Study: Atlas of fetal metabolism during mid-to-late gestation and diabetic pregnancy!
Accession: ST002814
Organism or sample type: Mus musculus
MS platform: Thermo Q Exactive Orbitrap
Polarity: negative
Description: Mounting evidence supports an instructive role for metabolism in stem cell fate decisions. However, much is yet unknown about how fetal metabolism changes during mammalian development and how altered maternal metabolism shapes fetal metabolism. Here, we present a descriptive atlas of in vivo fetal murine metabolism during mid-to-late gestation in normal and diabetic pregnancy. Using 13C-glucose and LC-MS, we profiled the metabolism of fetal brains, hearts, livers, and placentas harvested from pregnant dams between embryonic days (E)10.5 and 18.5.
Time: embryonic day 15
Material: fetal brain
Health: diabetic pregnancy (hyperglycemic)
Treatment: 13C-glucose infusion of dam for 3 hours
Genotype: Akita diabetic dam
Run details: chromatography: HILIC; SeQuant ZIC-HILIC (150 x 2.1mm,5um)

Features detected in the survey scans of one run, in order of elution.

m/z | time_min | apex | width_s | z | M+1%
447.993 | 22.12 | 1.4e4 | 175 | - | -
243.979 | 22.18 | 3.2e4 | 348 | - | -
252.942 | 22.18 | 2.5e4 | 156 | - | -
328.885 | 22.18 | 1.4e4 | 139 | - | -
182.954 | 22.24 | 7.7e4 | 72 | - | -
182.955 | 22.24 | 6.8e4 | 35 | - | -
168.959 | 22.24 | 3.5e4 | 160 | - | -
288.068 | 22.24 | 2.0e4 | 149 | - | -
176.934 | 22.30 | 5.3e4 | 159 | - | -
96.958 | 22.30 | 1.3e4 | 198 | - | -
370.891 | 22.30 | 1.3e4 | 146 | - | -
256.914 | 22.30 | 1.2e4 | 156 | - | -
182.980 | 22.36 | 2.9e4 | 35 | - | -
152.982 | 22.36 | 2.2e4 | 153 | - | -
158.974 | 22.36 | 1.9e4 | 160 | - | -
74.992 | 22.42 | 4.8e4 | 191 | - | -
232.948 | 22.42 | 2.4e4 | 150 | - | -
123.945 | 22.42 | 1.4e4 | 115 | - | -
245.976 | 22.42 | 1.3e4 | 228 | - | -
276.924 | 22.47 | 1.9e4 | 149 | - | -
166.060 | 22.53 | 1.5e4 | 21 | - | -
90.970 | 22.59 | 1.9e5 | 191 | - | -
182.940 | 22.59 | 2.0e4 | 59 | - | -
188.953 | 22.59 | 1.4e4 | 139 | - | -
214.932 | 22.59 | 1.3e4 | 132 | - | -
156.941 | 22.65 | 1.8e5 | 156 | - | -
222.913 | 22.65 | 1.3e5 | 153 | - | -
140.964 | 22.65 | 9.1e4 | 160 | - | -
180.956 | 22.65 | 8.3e4 | 153 | 1 | 13
114.950 | 22.65 | 4.5e4 | 198 | - | -
182.929 | 22.65 | 4.0e4 | 17 | - | -
262.906 | 22.65 | 3.6e4 | 135 | - | -
125.034 | 22.65 | 3.3e4 | 97 | - | -
268.069 | 22.65 | 2.5e4 | 128 | - | -
134.034 | 22.65 | 2.5e4 | 69 | - | -
148.960 | 22.65 | 2.2e4 | 132 | - | -
113.034 | 22.65 | 2.1e4 | 128 | - | -
306.895 | 22.65 | 2.1e4 | 149 | - | -
140.045 | 22.65 | 1.6e4 | 66 | - | -
288.885 | 22.65 | 1.5e4 | 149 | - | -
142.961 | 22.65 | 1.4e4 | 153 | - | -
175.060 | 22.65 | 1.4e4 | 51 | - | -
190.917 | 22.65 | 1.3e4 | 132 | - | -
290.015 | 22.65 | 1.3e4 | 149 | - | -
238.947 | 22.65 | 1.2e4 | 108 | - | -
198.916 | 22.65 | 1.2e4 | 135 | - | -
139.049 | 22.65 | 1.2e4 | 34 | - | -
284.047 | 22.65 | 1.2e4 | 156 | - | -
141.028 | 22.65 | 1.2e4 | 73 | - | -
152.044 | 22.65 | 1.2e4 | 121 | - | -
132.982 | 22.65 | 1.2e4 | 94 | - | -
122.966 | 22.70 | 2.5e5 | 179 | - | -
184.966 | 22.70 | 1.3e5 | 203 | - | -
106.039 | 22.70 | 1.1e5 | 79 | - | -
109.039 | 22.70 | 8.3e4 | 94 | - | -
166.955 | 22.70 | 7.3e4 | 179 | - | -
206.948 | 22.70 | 7.3e4 | 173 | - | -
83.023 | 22.70 | 6.0e4 | 73 | - | -
246.928 | 22.70 | 5.6e4 | 156 | - | -
162.958 | 22.70 | 5.1e4 | 159 | - | -
136.050 | 22.70 | 4.7e4 | 69 | - | -
272.017 | 22.70 | 3.6e4 | 165 | - | -
328.876 | 22.70 | 3.4e4 | 163 | - | -
122.034 | 22.70 | 3.0e4 | 69 | - | -
148.050 | 22.70 | 2.9e4 | 69 | - | -
132.055 | 22.70 | 2.8e4 | 38 | - | -
121.039 | 22.70 | 2.6e4 | 139 | - | -
107.023 | 22.70 | 2.6e4 | 45 | - | -
305.992 | 22.70 | 2.2e4 | 142 | - | -
166.060 | 22.70 | 2.0e4 | 19 | - | -
108.018 | 22.70 | 2.0e4 | 62 | - | -
110.034 | 22.70 | 2.0e4 | 134 | - | -
97.039 | 22.70 | 1.9e4 | 100 | - | -
91.028 | 22.70 | 1.8e4 | 30 | - | -
312.900 | 22.70 | 1.8e4 | 153 | - | -
99.018 | 22.70 | 1.7e4 | 89 | - | -
95.023 | 22.70 | 1.7e4 | 118 | - | -
124.050 | 22.70 | 1.6e4 | 69 | - | -
163.061 | 22.70 | 1.6e4 | 100 | - | -
171.958 | 22.70 | 1.4e4 | 182 | - | -
92.024 | 22.70 | 1.4e4 | 117 | - | -
124.038 | 22.70 | 1.4e4 | 231 | - | -
272.920 | 22.70 | 1.4e4 | 30 | - | -
150.065 | 22.70 | 1.3e4 | 69 | - | -
82.028 | 22.70 | 1.3e4 | 155 | - | -
105.044 | 22.70 | 1.2e4 | 90 | - | -
350.867 | 22.70 | 1.2e4 | 20 | - | -
188.937 | 22.76 | 1.7e5 | 176 | - | -
228.930 | 22.76 | 1.3e5 | 169 | - | -
290.027 | 22.76 | 6.4e4 | 134 | - | -
312.009 | 22.76 | 6.2e4 | 158 | - | -
294.901 | 22.76 | 4.3e4 | 162 | - | -
377.980 | 22.76 | 3.1e4 | 30 | - | -
334.893 | 22.76 | 2.2e4 | 54 | - | -
312.912 | 22.76 | 1.4e4 | 30 | - | -
167.052 | 22.76 | 1.4e4 | 218 | - | -
107.034 | 22.76 | 1.3e4 | 82 | - | -
194.904 | 22.81 | 2.4e5 | 23 | - | -
314.884 | 22.81 | 8.1e4 | 176 | - | -
195.904 | 22.81 | 3.6e4 | 26 | - | -
117.927 | 22.81 | 2.9e4 | 23 | - | -
184.950 | 22.81 | 2.6e4 | 47 | - | -
264.159 | 22.81 | 2.2e4 | 33 | - | -
498.825 | 22.81 | 1.8e4 | 30 | - | -
143.914 | 22.81 | 1.7e4 | 16 | - | -
316.042 | 22.81 | 1.6e4 | 74 | - | -
253.143 | 22.81 | 1.6e4 | 20 | - | -
114.932 | 22.81 | 1.5e4 | 16 | - | -
547.951 | 22.81 | 1.2e4 | 156 | - | -
325.182 | 22.87 | 2.4e5 | 23 | 1 | 18
328.923 | 22.87 | 1.8e5 | 175 | 1 | 15
297.151 | 22.87 | 1.0e5 | 23 | 1 | 18
339.197 | 22.87 | 7.5e4 | 23 | 1 | 20
235.119 | 22.87 | 6.7e4 | 23 | 1 | 16
265.146 | 22.87 | 4.1e4 | 23 | - | -
134.971 | 22.87 | 4.0e4 | 54 | - | -
332.894 | 22.87 | 3.8e4 | 172 | - | -
292.190 | 22.87 | 3.6e4 | 23 | - | -
272.881 | 22.87 | 2.5e4 | 29 | - | -
235.132 | 22.87 | 1.4e4 | 20 | - | -
234.148 | 22.87 | 1.3e4 | 20 | - | -
148.950 | 22.87 | 1.3e4 | 16 | - | -
406.899 | 22.92 | 1.5e5 | 33 | 1 | 22
154.945 | 22.92 | 1.2e5 | 26 | - | -
490.870 | 22.92 | 1.1e5 | 20 | 1 | 10
232.923 | 22.92 | 9.9e4 | 26 | - | -
173.955 | 22.92 | 9.1e4 | 26 | 1 | 12
488.874 | 22.92 | 6.0e4 | 16 | - | -
174.953 | 22.92 | 5.4e4 | 26 | - | -
182.896 | 22.92 | 4.9e4 | 47 | - | -
494.864 | 22.92 | 4.5e4 | 19 | - | -
392.860 | 22.92 | 4.3e4 | 23 | - | -
414.842 | 22.92 | 3.4e4 | 36 | - | -
318.902 | 22.92 | 3.1e4 | 20 | - | -
316.905 | 22.92 | 3.0e4 | 20 | - | -
428.870 | 22.92 | 1.9e4 | 13 | - | -
276.195 | 22.92 | 1.9e4 | 16 | - | -
233.922 | 22.92 | 1.9e4 | 23 | - | -
310.900 | 22.92 | 1.8e4 | 23 | - | -
499.146 | 22.92 | 1.7e4 | 19 | - | -
430.868 | 22.92 | 1.7e4 | 16 | - | -
155.945 | 22.92 | 1.6e4 | 23 | - | -
210.930 | 22.92 | 1.4e4 | 44 | - | -
110.998 | 22.92 | 1.3e4 | 13 | - | -
436.823 | 22.92 | 1.2e4 | 176 | - | -
525.969 | 22.92 | 1.2e4 | 54 | - | -
257.238 | 22.92 | 1.2e4 | 40 | - | -
354.901 | 22.92 | 1.2e4 | 141 | - | -
189.130 | 22.97 | 6.5e4 | 20 | - | -
247.180 | 22.97 | 3.1e4 | 19 | - | -
194.938 | 22.97 | 2.6e4 | 61 | - | -
221.153 | 22.97 | 2.3e4 | 23 | - | -
94.969 | 22.97 | 2.3e4 | 36 | - | -
485.130 | 22.97 | 2.2e4 | 16 | - | -
207.010 | 22.97 | 2.1e4 | 23 | - | -
361.258 | 22.97 | 2.0e4 | 23 | - | -
248.164 | 22.97 | 1.8e4 | 19 | - | -
236.164 | 22.97 | 1.6e4 | 19 | - | -
195.101 | 22.97 | 1.2e4 | 94 | - | -
156.953 | 22.97 | 1.2e4 | 36 | - | -
388.889 | 22.97 | 1.2e4 | 33 | - | -
484.876 | 22.97 | 1.2e4 | 80 | - | -
235.180 | 23.03 | 1.1e5 | 19 | 1 | 16
95.978 | 23.03 | 1.0e5 | 204 | - | -
235.952 | 23.03 | 5.3e4 | 37 | - | -
226.179 | 23.03 | 4.8e4 | 30 | - | -
248.971 | 23.03 | 4.0e4 | 19 | - | -
208.933 | 23.03 | 3.2e4 | 33 | - | -
160.075 | 23.03 | 2.2e4 | 19 | - | -
123.900 | 23.03 | 2.1e4 | 55 | - | -
133.064 | 23.03 | 2.1e4 | 23 | - | -
105.934 | 23.03 | 2.0e4 | 47 | - | -
336.325 | 23.03 | 1.7e4 | 34 | - | -
329.286 | 23.03 | 1.5e4 | 23 | - | -
278.185 | 23.03 | 1.3e4 | 13 | - | -
182.986 | 23.08 | 8.3e4 | 26 | - | -
205.158 | 23.08 | 5.0e4 | 19 | - | -
114.934 | 23.08 | 4.6e4 | 142 | - | -
233.189 | 23.08 | 3.3e4 | 16 | - | -
163.111 | 23.08 | 2.5e4 | 13 | - | -
158.910 | 23.08 | 2.3e4 | 27 | - | -
160.909 | 23.08 | 2.2e4 | 26 | - | -
184.984 | 23.08 | 2.1e4 | 19 | - | -
116.932 | 23.08 | 2.1e4 | 142 | - | -
167.117 | 23.08 | 1.9e4 | 37 | - | -
221.180 | 23.08 | 1.8e4 | 44 | - | -
313.929 | 23.08 | 1.1e4 | 33 | - | -
510.872 | 23.08 | 1.1e4 | 70 | - | -
182.955 | 23.14 | 8.7e4 | 119 | - | -
191.018 | 23.14 | 8.5e4 | 44 | 1 | 17
182.954 | 23.14 | 8.0e4 | 97 | - | -
183.027 | 23.14 | 3.6e4 | 29 | - | -
184.951 | 23.14 | 2.7e4 | 104 | - | -
94.975 | 23.14 | 1.3e4 | 106 | - | -
411.087 | 23.19 | 5.2e4 | 59 | 1 | 22
182.990 | 23.25 | 8.6e4 | 31 | - | -
343.061 | 23.25 | 3.5e4 | 69 | - | -
120.043 | 23.25 | 3.1e4 | 30 | - | -
94.989 | 23.25 | 2.2e4 | 48 | - | -
94.982 | 23.25 | 1.4e4 | 111 | - | -
184.936 | 23.30 | 6.4e4 | 124 | - | -
358.878 | 23.30 | 2.2e4 | 130 | 1 | 27
166.045 | 23.30 | 1.5e4 | 61 | - | -
182.937 | 23.37 | 8.3e4 | 24 | - | -
182.929 | 23.37 | 3.8e4 | 57 | - | -
182.981 | 23.37 | 2.2e4 | 46 | - | -
136.940 | 23.37 | 1.4e4 | 100 | - | -
200.910 | 23.37 | 1.4e4 | 110 | - | -
396.023 | 23.55 | 4.4e4 | 121 | - | -
182.945 | 23.55 | 3.3e4 | 60 | - | -
335.900 | 23.55 | 1.7e4 | 117 | - | -
94.975 | 23.55 | 1.4e4 | 68 | - | -
182.935 | 23.61 | 1.0e5 | 79 | - | -
186.931 | 23.61 | 2.5e4 | 132 | - | -
94.969 | 23.61 | 2.2e4 | 86 | - | -
109.940 | 23.61 | 1.5e4 | 114 | - | -
336.896 | 23.67 | 6.1e4 | 160 | - | -
79.955 | 23.67 | 2.5e4 | 93 | - | -
166.028 | 23.67 | 2.2e4 | 72 | - | -
124.005 | 23.67 | 2.1e4 | 121 | - | -
136.946 | 23.73 | 2.9e4 | 117 | - | -
398.018 | 23.73 | 2.0e4 | 132 | - | -
139.936 | 23.79 | 4.7e4 | 117 | - | -
167.052 | 23.79 | 1.7e4 | 56 | - | -
185.026 | 23.79 | 1.4e4 | 75 | - | -
277.929 | 23.85 | 1.9e4 | 161 | - | -
166.059 | 23.85 | 1.6e4 | 97 | - | -
379.906 | 23.85 | 1.4e4 | 161 | - | -
337.896 | 23.85 | 1.3e4 | 174 | - | -
140.010 | 23.85 | 1.3e4 | 98 | - | -
182.897 | 23.91 | 5.2e4 | 25 | - | -
182.941 | 23.91 | 1.8e4 | 78 | - | -
184.892 | 23.91 | 1.7e4 | 111 | - | -
182.987 | 23.97 | 9.8e4 | 83 | - | -
182.971 | 23.97 | 7.7e4 | 360 | - | -
184.984 | 23.97 | 2.7e4 | 39 | - | -
440.869 | 23.97 | 2.0e4 | 111 | - | -
96.983 | 23.97 | 1.9e4 | 197 | - | -
166.045 | 23.97 | 1.8e4 | 72 | - | -
374.041 | 23.97 | 1.4e4 | 119 | - | -
141.936 | 24.03 | 1.2e4 | 118 | - | -
166.077 | 24.08 | 2.0e4 | 57 | - | -
133.012 | 24.08 | 1.2e4 | 174 | - | -
94.991 | 24.20 | 6.9e4 | 32 | - | -
184.966 | 24.20 | 5.9e4 | 51 | - | -
260.916 | 24.20 | 1.3e4 | 210 | - | -
259.919 | 24.26 | 2.0e4 | 233 | - | -
183.027 | 24.33 | 4.3e4 | 18 | - | -
380.903 | 24.33 | 2.6e4 | 161 | 1 | 30
241.963 | 24.33 | 1.5e4 | 161 | - | -
182.945 | 24.38 | 3.6e4 | 25 | - | -
166.045 | 24.38 | 1.9e4 | 76 | - | -
302.926 | 24.44 | 2.6e4 | 133 | - | -
106.039 | 24.57 | 7.5e4 | 21 | - | -
402.884 | 24.57 | 1.3e4 | 123 | - | -
182.981 | 24.63 | 2.9e4 | 25 | - | -
166.064 | 24.63 | 1.9e4 | 473 | - | -
248.580 | 24.63 | 1.2e4 | 178 | - | -
184.966 | 24.75 | 6.5e4 | 47 | - | -
182.996 | 24.75 | 2.8e4 | 61 | - | -
94.991 | 24.80 | 4.0e4 | 53 | - | -
167.052 | 24.86 | 1.9e4 | 72 | - | -
301.929 | 24.86 | 1.1e4 | 168 | - | -
182.977 | 24.93 | 2.5e4 | 25 | - | -
242.959 | 25.10 | 2.8e4 | 185 | - | -
182.954 | 25.17 | 8.0e4 | 111 | - | -
184.936 | 25.17 | 3.5e4 | 18 | - | -
184.950 | 25.17 | 2.9e4 | 156 | - | -
166.045 | 25.17 | 2.1e4 | 69 | - | -
182.929 | 25.28 | 4.2e4 | 86 | - | -
109.002 | 25.28 | 1.3e4 | 39 | - | -
182.954 | 25.35 | 8.4e4 | 85 | - | -
167.052 | 25.40 | 1.9e4 | 43 | - | -
166.046 | 25.52 | 1.6e4 | 95 | - | -
182.937 | 25.64 | 9.6e4 | 28 | - | -
180.069 | 25.64 | 2.3e4 | 216 | - | -
94.969 | 25.64 | 1.2e4 | 75 | - | -
184.988 | 25.69 | 2.9e4 | 39 | - | -
166.077 | 25.69 | 1.9e4 | 42 | - | -
184.931 | 25.87 | 3.8e4 | 39 | - | -
79.955 | 25.87 | 3.0e4 | 146 | - | -
182.996 | 25.93 | 3.2e4 | 28 | - | -
183.027 | 25.99 | 4.5e4 | 18 | - | -
94.991 | 25.99 | 3.0e4 | 39 | - | -
182.986 | 26.05 | 1.2e5 | 50 | - | -
167.052 | 26.05 | 2.1e4 | 46 | - | -
182.989 | 26.17 | 1.1e5 | 174 | - | -
182.929 | 26.17 | 2.8e4 | 14 | - | -
184.967 | 26.46 | 5.8e4 | 28 | - | -
182.896 | 26.46 | 3.9e4 | 25 | - | -
182.978 | 26.52 | 4.2e4 | 42 | - | -
184.892 | 26.52 | 1.3e4 | 28 | - | -
182.944 | 26.58 | 3.7e4 | 31 | - | -
166.031 | 26.58 | 2.2e4 | 24 | - | -
184.942 | 26.58 | 1.2e4 | 147 | - | -
182.937 | 26.63 | 1.0e5 | 24 | - | -
112.959 | 26.75 | 5.8e4 | 486 | - | -
166.077 | 26.75 | 2.3e4 | 42 | - | -
182.934 | 26.99 | 1.2e5 | 42 | - | -
184.931 | 26.99 | 3.9e4 | 42 | - | -
182.895 | 27.10 | 3.6e4 | 28 | - | -
167.052 | 27.10 | 2.1e4 | 28 | - | -
116.927 | 27.22 | 2.0e4 | 24 | - | -
182.986 | 27.28 | 1.0e5 | 42 | - | -
182.898 | 27.28 | 3.6e4 | 28 | - | -
184.892 | 27.28 | 1.3e4 | 28 | - | -
94.991 | 27.33 | 2.2e4 | 24 | - | -
184.985 | 27.45 | 3.7e4 | 28 | - | -
166.075 | 27.45 | 2.7e4 | 62 | - | -
167.051 | 27.45 | 2.1e4 | 18 | - | -
182.937 | 27.50 | 8.1e4 | 21 | - | -
166.031 | 27.50 | 2.0e4 | 17 | - | -
182.925 | 27.50 | 1.8e4 | 35 | - | -
183.028 | 27.74 | 3.7e4 | 38 | - | -
